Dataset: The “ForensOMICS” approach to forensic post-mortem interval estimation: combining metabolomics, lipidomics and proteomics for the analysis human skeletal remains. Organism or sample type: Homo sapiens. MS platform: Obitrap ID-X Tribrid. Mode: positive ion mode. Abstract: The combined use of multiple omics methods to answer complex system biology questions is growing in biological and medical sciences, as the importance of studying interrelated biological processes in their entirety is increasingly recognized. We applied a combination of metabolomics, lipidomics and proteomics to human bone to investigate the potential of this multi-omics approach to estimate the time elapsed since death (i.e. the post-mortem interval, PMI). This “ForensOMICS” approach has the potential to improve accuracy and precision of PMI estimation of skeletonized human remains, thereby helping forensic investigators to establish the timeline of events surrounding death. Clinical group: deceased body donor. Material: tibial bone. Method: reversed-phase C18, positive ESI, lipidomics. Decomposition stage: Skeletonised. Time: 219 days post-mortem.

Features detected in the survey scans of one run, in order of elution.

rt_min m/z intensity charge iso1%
12.70 908.6533 2.1e5 - -
12.70 805.5736 2.1e5 - -
12.72 914.8187 2.6e5 - -
12.72 761.5480 2.2e5 1 57
12.72 598.4204 2.2e5 - -
12.72 665.7987 2.1e5 - -
12.74 904.7958 2.4e5 - -
12.77 757.0375 2.1e5 - -
12.77 447.3849 2.0e5 - -
12.77 913.7069 2.0e5 1 69
12.79 919.7880 4.9e5 - -
12.81 835.6225 1.9e5 - -
12.82 873.7351 3.3e5 1 69
12.85 867.8226 1.8e5 - -
12.86 788.7874 3.1e5 1 58
12.86 967.6658 2.1e5 - -
12.89 568.4026 4.6e5 3 54
12.89 636.4478 4.2e5 - -
12.89 651.4574 3.8e5 - -
12.89 594.9483 3.1e5 - -
12.89 485.3585 2.4e5 - -
12.89 463.3445 2.1e5 - -
12.89 514.3935 2.1e5 - -
12.89 924.6431 2.1e5 - -
12.90 923.7477 3.5e5 1 76
12.90 835.6217 1.8e5 - -
12.90 928.8341 9.7e5 1 72
12.90 829.7278 4.1e5 1 59
12.90 778.7668 2.6e5 1 50
12.90 871.7174 2.4e5 - -
12.90 504.3695 2.2e5 - -
12.90 577.5209 2.0e5 - -
12.90 956.8656 1.9e5 - -
12.90 948.8776 1.8e5 - -
12.91 944.8647 3.8e5 1 95
12.91 618.5991 3.3e5 - -
12.91 619.6026 2.1e5 - -
12.92 909.7808 3.8e5 1 28
12.95 694.6302 3.3e5 1 55
12.95 720.6464 3.2e5 1 55
